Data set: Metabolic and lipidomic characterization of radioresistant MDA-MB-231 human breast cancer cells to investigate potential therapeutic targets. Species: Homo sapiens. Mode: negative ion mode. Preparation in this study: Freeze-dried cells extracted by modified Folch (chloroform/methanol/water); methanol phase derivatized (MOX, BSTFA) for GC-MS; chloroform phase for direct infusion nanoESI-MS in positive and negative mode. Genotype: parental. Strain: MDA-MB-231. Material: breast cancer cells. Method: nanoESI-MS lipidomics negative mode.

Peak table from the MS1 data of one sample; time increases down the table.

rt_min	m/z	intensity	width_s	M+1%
1.51	789.4	4.5e3	6	-
1.51	560.2	3.9e3	13	-
1.51	790.4	3.8e3	7	-
1.51	632.6	2.9e3	15	-
1.51	809.3	2.6e3	1	-
1.51	722.5	2.5e3	9	-
1.51	775.5	2.4e3	4	-
1.51	1057.6	1.9e3	1	82
1.51	558.5	4.7e3	2	-
1.51	807.8	4.6e3	20	-
1.51	784.1	3.2e3	10	-
1.51	551.5	2.4e3	1	-
1.51	598.8	1.9e3	8	-
1.51	616.7	2.4e3	6	-
1.51	638.1	2.1e3	6	-
1.51	749.3	2.0e3	2	-
1.51	820.6	2.0e3	6	-
1.51	635.0	1.9e3	12	-
1.51	647.1	1.9e3	5	-
1.52	836.5	3.5e3	8	-
1.52	632.1	2.6e3	9	-
1.52	1061.5	1.9e3	6	102
1.52	596.2	4.8e3	11	-
1.52	889.6	2.9e3	18	-
1.52	805.9	2.0e3	2	-
1.52	602.2	1.9e3	9	-
1.52	578.1	4.9e3	9	-
1.52	533.1	2.4e3	8	-
1.52	511.5	2.3e3	1	-
1.52	791.5	2.2e3	10	77
1.52	595.0	4.0e3	2	-
1.52	775.7	3.4e3	6	-
1.52	1038.7	2.1e3	4	-
1.52	506.9	1.9e3	5	-
1.52	550.1	3.3e3	10	-
1.52	552.3	3.3e3	2	-
1.52	591.3	3.1e3	8	-
1.52	833.7	2.6e3	4	-
1.52	1066.7	2.4e3	6	-
1.52	1064.7	2.2e3	5	88
1.52	484.1	2.0e3	11	-
1.53	889.7	3.7e3	7	-
1.53	762.2	3.1e3	21	-
1.53	589.4	2.8e3	3	-
1.53	834.3	2.5e3	1	-
1.53	862.7	2.4e3	4	-
1.53	627.3	2.2e3	2	-
1.53	748.6	4.4e3	12	-
1.53	759.4	4.0e3	5	-
1.53	607.9	3.9e3	2	-
1.53	718.6	3.2e3	4	-
1.53	831.5	2.9e3	7	-
1.53	621.0	2.4e3	3	-
1.53	1039.8	2.4e3	21	-
1.53	631.8	2.3e3	5	-
1.53	507.1	2.2e3	13	-
1.53	766.6	2.0e3	4	66
1.53	616.0	4.9e3	7	-
1.53	617.1	3.5e3	7	-
1.53	614.1	3.4e3	12	60
1.53	606.1	2.3e3	3	-
1.53	622.5	2.0e3	6	-
1.53	1066.9	1.9e3	5	80
1.53	567.1	4.0e3	5	-
1.53	757.8	2.6e3	9	-
1.53	640.2	2.5e3	12	-
1.53	619.1	2.0e3	7	-
1.54	596.5	4.0e3	5	-
1.54	790.4	4.0e3	5	-
1.54	805.5	3.2e3	12	-
1.54	577.7	2.9e3	4	-
1.54	591.5	2.7e3	3	-
1.54	624.2	2.4e3	10	-
1.54	1012.6	2.1e3	9	-
1.54	595.2	5.2e3	16	-
1.54	511.1	5.0e3	8	-
1.54	747.6	4.9e3	3	71
1.54	615.2	3.2e3	10	-
1.54	818.5	3.2e3	6	-
1.54	575.8	2.8e3	3	-
1.54	1040.7	2.4e3	4	-
1.54	774.4	2.2e3	7	-
1.54	558.1	3.6e3	3	-
1.54	597.1	2.9e3	10	-
1.54	804.5	2.2e3	5	-
1.54	778.6	2.2e3	5	-
1.54	581.7	2.2e3	1	-
1.54	792.5	2.1e3	11	-
1.54	757.5	2.1e3	3	-
1.54	721.8	2.0e3	3	-
1.54	1087.3	2.0e3	12	-
1.54	619.2	2.0e3	3	-
1.54	582.3	3.9e3	4	-
1.54	593.7	3.7e3	1	-
1.54	834.5	2.8e3	6	-
1.54	1063.5	2.0e3	4	-
1.54	861.8	3.5e3	1	-
1.54	540.1	2.9e3	11	-
1.54	576.5	2.1e3	2	-
1.54	857.6	1.9e3	5	-
1.55	761.3	4.9e3	12	-
1.55	533.2	2.6e3	9	-
1.55	835.0	2.5e3	6	-
1.55	790.2	2.4e3	1	-
1.55	812.5	2.3e3	7	-
1.55	538.2	4.7e3	6	-
1.55	809.2	3.0e3	5	-
1.55	640.0	2.8e3	9	-
1.55	1066.0	2.4e3	15	-
1.55	637.0	2.1e3	13	-
1.55	791.4	2.1e3	8	-
1.55	575.2	1.9e3	7	-
1.55	578.1	5.2e3	10	-
1.55	835.6	5.2e3	6	-
1.55	805.4	3.2e3	6	-
1.55	590.4	4.0e3	3	-
1.55	613.0	3.8e3	14	-
1.55	567.8	3.0e3	2	-
1.55	776.5	2.5e3	8	-
1.55	749.6	2.5e3	11	-
1.55	633.1	2.4e3	7	-
1.55	626.2	2.4e3	8	-
1.55	634.0	2.3e3	15	-
1.56	558.2	3.7e3	5	-
1.56	888.7	3.7e3	3	-
1.56	836.1	2.2e3	1	-
1.56	866.4	1.9e3	1	-
1.56	509.1	5.0e3	9	-
1.56	590.0	4.4e3	6	-
1.56	589.1	3.8e3	7	-
1.56	838.5	2.2e3	7	-
1.56	1068.7	1.9e3	2	-
1.56	568.2	4.9e3	6	-
1.56	719.8	2.3e3	1	-
1.56	819.4	2.2e3	4	74
1.56	733.3	2.0e3	2	-
1.56	598.5	2.0e3	1	-
1.56	785.1	5.0e3	3	-
1.56	578.4	4.3e3	3	-
1.56	863.7	4.2e3	3	76
1.56	861.6	3.5e3	6	-
1.56	591.8	3.0e3	2	-
1.56	888.4	2.5e3	4	-
1.56	806.1	2.2e3	3	-
1.56	766.5	2.2e3	8	-
1.56	1042.5	2.0e3	2	-
1.56	1039.0	2.0e3	2	-
1.56	808.6	3.4e3	3	-
1.56	552.1	2.6e3	3	54
1.56	1042.6	2.5e3	3	-
1.57	747.6	5.2e3	3	-
1.57	886.6	4.5e3	4	-
1.57	580.3	3.4e3	9	-
1.57	774.6	2.9e3	8	-
1.57	626.3	2.4e3	10	-
1.57	746.8	2.0e3	1	-
1.57	614.9	2.7e3	2	-
1.57	613.5	2.5e3	2	-
1.57	606.1	2.2e3	3	-
1.57	622.1	2.1e3	5	-
1.57	582.9	5.3e3	17	-
1.57	718.6	3.3e3	3	-
1.57	1039.4	3.0e3	3	-
1.57	510.0	2.4e3	1	-
1.57	506.9	2.3e3	1	-
1.57	579.3	2.7e3	9	-
1.57	1065.3	2.4e3	6	-
1.57	842.6	2.2e3	6	-
1.57	549.7	2.1e3	2	-
1.57	787.7	4.6e3	2	-
1.57	593.5	4.2e3	2	-
1.57	886.8	3.7e3	1	-
1.57	540.1	3.3e3	4	32
1.57	864.7	3.2e3	5	-
1.57	716.6	2.2e3	4	-
1.57	746.6	2.1e3	9	-
1.58	835.6	4.9e3	5	-
1.58	612.0	4.4e3	10	-
1.58	618.1	2.9e3	10	-
1.58	883.6	2.2e3	10	60
1.58	539.7	2.2e3	1	-
1.58	576.9	2.1e3	5	-
1.58	777.5	1.9e3	7	-
1.58	592.2	4.3e3	9	-
1.58	559.3	4.2e3	2	-
1.58	1068.2	1.9e3	4	-
1.58	863.6	4.9e3	4	-
1.58	510.6	3.0e3	5	-
1.58	810.2	2.7e3	3	-
1.58	721.8	2.0e3	1	-
1.58	764.5	1.9e3	13	-
1.58	540.5	1.9e3	1	52
1.58	761.2	4.3e3	5	56
1.58	611.9	4.2e3	1	-
1.58	576.0	3.3e3	1	-
1.58	556.6	3.2e3	5	-
1.58	834.6	3.1e3	3	-
1.58	775.6	2.6e3	4	-
1.58	615.4	2.3e3	1	-
1.59	807.6	4.9e3	9	-
1.59	718.6	4.0e3	2	-
1.59	818.3	2.5e3	2	-
1.59	762.7	2.1e3	3	-
1.59	862.7	2.2e3	4	-
1.59	1065.7	2.0e3	4	-
1.59	641.1	1.9e3	9	-
1.59	761.4	4.6e3	8	52
1.59	1036.9	2.4e3	2	-
1.59	637.3	2.1e3	7	-
1.59	634.1	1.9e3	1	-
1.59	785.1	4.8e3	4	-
1.59	600.1	3.5e3	8	-
1.59	580.1	3.4e3	9	-
1.59	888.7	3.3e3	3	-
1.59	831.5	2.9e3	7	-
1.59	783.7	2.7e3	6	-
1.59	632.1	2.5e3	9	-
1.59	1041.4	2.0e3	6	-
1.59	615.9	5.2e3	3	-
1.59	582.3	4.2e3	6	-
1.59	567.0	3.7e3	7	-
1.59	587.7	3.7e3	2	-
1.59	861.6	3.6e3	4	55
1.59	576.1	3.4e3	12	-
1.59	790.5	3.4e3	6	-
1.59	719.6	2.9e3	4	-
1.59	569.3	2.7e3	10	-
1.59	549.3	2.6e3	5	-
1.59	614.4	2.5e3	2	-
1.59	512.2	2.5e3	7	-
1.59	863.2	2.3e3	2	-
1.59	838.6	2.3e3	3	-
1.59	1063.1	2.0e3	15	93
1.59	1014.7	1.9e3	3	-
1.60	610.3	5.1e3	10	-
1.60	836.6	3.3e3	5	-
1.60	819.3	3.1e3	2	-
1.60	834.5	3.0e3	4	-
1.60	623.9	2.1e3	3	-
1.60	619.0	2.1e3	5	-
1.60	830.4	2.0e3	3	-
1.60	557.1	4.5e3	15	-
1.60	511.1	4.0e3	7	-
1.60	790.8	2.2e3	2	-
1.60	722.6	2.4e3	6	-
1.60	548.1	1.9e3	12	-
1.60	523.2	1.9e3	8	-
1.60	721.5	1.9e3	6	-
1.60	1040.3	1.9e3	3	-
1.60	568.1	4.8e3	2	-
1.60	597.3	3.3e3	16	-
1.60	575.7	3.0e3	5	-
1.60	600.4	2.7e3	5	-
1.60	1038.2	2.3e3	2	-
1.61	539.1	4.9e3	11	-
1.61	534.6	4.8e3	2	-
1.61	577.9	3.6e3	1	-
1.61	596.8	3.2e3	1	-
1.61	612.9	2.9e3	1	-
1.61	750.6	2.5e3	7	-
1.61	748.3	2.5e3	3	-
1.61	834.0	2.4e3	4	-
1.61	889.9	2.2e3	1	-
1.61	553.2	2.0e3	3	-
1.61	812.4	1.9e3	6	-
1.61	508.7	3.1e3	1	-
1.61	538.5	2.9e3	1	-
1.61	642.0	2.7e3	4	-
1.61	642.2	2.6e3	1	-
1.61	1067.4	2.2e3	3	-
1.61	624.2	2.0e3	7	-
1.61	844.5	2.0e3	4	-
1.61	805.4	2.8e3	5	-
1.61	632.8	2.7e3	13	-
1.61	865.7	2.3e3	4	-
1.61	883.6	2.0e3	9	-
1.61	761.4	4.6e3	7	-
1.61	718.6	3.6e3	3	-
1.61	784.5	2.4e3	2	-
1.61	598.9	2.2e3	10	-
1.61	835.0	2.1e3	5	-
1.61	832.0	1.9e3	7	-
1.61	1036.4	1.9e3	3	72
1.62	582.6	4.8e3	15	-
1.62	836.1	3.8e3	2	-
1.62	1067.7	2.1e3	6	-
1.62	818.5	3.5e3	11	64
1.62	588.5	3.2e3	3	-
1.62	568.8	2.5e3	7	-
1.62	775.6	2.3e3	2	-
1.62	777.4	2.1e3	8	-
1.62	1064.5	2.0e3	3	-
1.62	716.5	2.0e3	4	-
1.62	509.5	3.6e3	1	-
1.62	616.4	3.2e3	1	-
1.62	861.7	3.0e3	1	-
1.62	834.6	2.6e3	4	-
1.62	810.8	2.3e3	8	78
1.62	538.6	3.6e3	6	-
1.62	615.3	2.7e3	6	-
1.62	859.6	2.2e3	6	-
1.62	889.6	2.2e3	4	69
1.62	550.2	4.3e3	15	-
1.62	551.2	3.4e3	6	-
1.62	614.2	3.1e3	10	-
1.62	746.6	2.3e3	3	-
1.62	532.8	2.2e3	4	-
1.62	841.4	1.9e3	2	-
1.62	1036.6	1.9e3	5	-
1.63	558.6	4.5e3	3	-
1.63	589.7	2.8e3	3	-
1.63	810.5	2.7e3	8	-
1.63	750.6	2.3e3	5	-
1.63	1062.8	2.1e3	11	-
1.63	1042.7	2.0e3	5	-
1.63	592.3	4.3e3	5	-
1.63	590.2	4.2e3	5	-
1.63	758.2	3.5e3	8	-
1.63	831.0	1.9e3	3	-
1.63	620.3	1.9e3	13	-
1.63	511.1	4.4e3	7	-
1.63	558.0	3.3e3	2	-
1.63	632.9	2.6e3	13	-
1.63	1038.5	2.2e3	8	-
1.63	595.7	3.3e3	2	-
1.63	508.6	3.2e3	4	-
1.63	806.7	2.8e3	6	-
1.63	511.7	2.7e3	3	-
1.63	599.9	2.5e3	6	-
1.63	631.1	2.4e3	4	-
1.63	844.4	2.4e3	9	-
1.63	622.2	2.2e3	8	-
1.63	789.6	5.1e3	5	-
1.63	607.2	3.6e3	1	-
1.63	552.2	3.4e3	10	-
1.63	721.6	2.2e3	3	-
1.63	833.2	2.1e3	2	-
1.64	608.0	5.2e3	5	-
1.64	759.3	3.4e3	8	-
1.64	818.5	3.4e3	6	80
1.64	836.5	3.2e3	4	75
1.64	774.5	2.3e3	8	-
1.64	747.4	4.6e3	1	-
1.64	560.1	4.5e3	7	-
1.64	588.2	4.3e3	14	-
1.64	888.6	3.4e3	6	-
1.64	598.2	3.1e3	13	-
1.64	579.5	2.5e3	5	-
1.64	632.5	2.1e3	2	-
1.64	1062.1	2.0e3	7	-
1.64	732.3	1.9e3	5	-
1.64	1036.8	1.9e3	5	-
1.64	539.3	5.0e3	1	32
1.64	609.9	4.2e3	1	-
1.64	1040.5	2.5e3	8	104
1.64	1066.3	2.5e3	4	-
1.64	641.9	1.9e3	2	-
1.64	788.9	5.2e3	1	-
1.64	580.4	3.1e3	5	-
1.64	579.2	2.9e3	9	-
1.65	759.6	4.4e3	3	-
1.65	587.6	4.2e3	2	-
1.65	560.3	4.2e3	6	-
1.65	836.5	3.4e3	3	-
1.65	861.8	2.5e3	1	-
1.65	1040.7	2.3e3	6	-
1.65	781.5	1.9e3	2	-
1.65	616.0	4.6e3	10	-
1.65	864.7	2.8e3	2	-
1.65	540.0	2.6e3	2	-
1.65	812.5	2.3e3	2	-
1.65	773.5	2.1e3	3	-
1.65	609.8	4.7e3	6	-
1.65	1040.4	2.3e3	14	-
1.65	746.6	2.3e3	8	-
1.65	1038.6	2.2e3	12	-
1.65	634.1	2.2e3	10	-
1.65	628.2	1.9e3	8	-
1.65	790.4	3.6e3	2	-
1.65	557.9	2.8e3	2	-
1.65	640.2	2.1e3	2	-
1.65	785.3	5.2e3	1	-
1.65	607.0	4.4e3	14	-
1.65	534.4	3.5e3	2	-
1.65	559.7	3.4e3	5	-
1.65	577.1	2.5e3	7	-
1.65	618.3	2.5e3	5	-
1.65	601.0	2.1e3	2	-
1.65	627.2	2.0e3	8	-
1.66	626.3	2.0e3	5	-
1.66	568.1	4.8e3	1	-
1.66	511.1	4.5e3	6	44
1.66	592.1	4.1e3	4	-
1.66	560.3	3.9e3	7	-
1.66	592.5	3.5e3	2	-
1.66	758.0	3.3e3	2	-
1.66	758.4	3.2e3	9	-
1.66	639.6	2.4e3	12	-
1.66	862.7	2.2e3	6	-
1.66	624.1	2.1e3	14	-
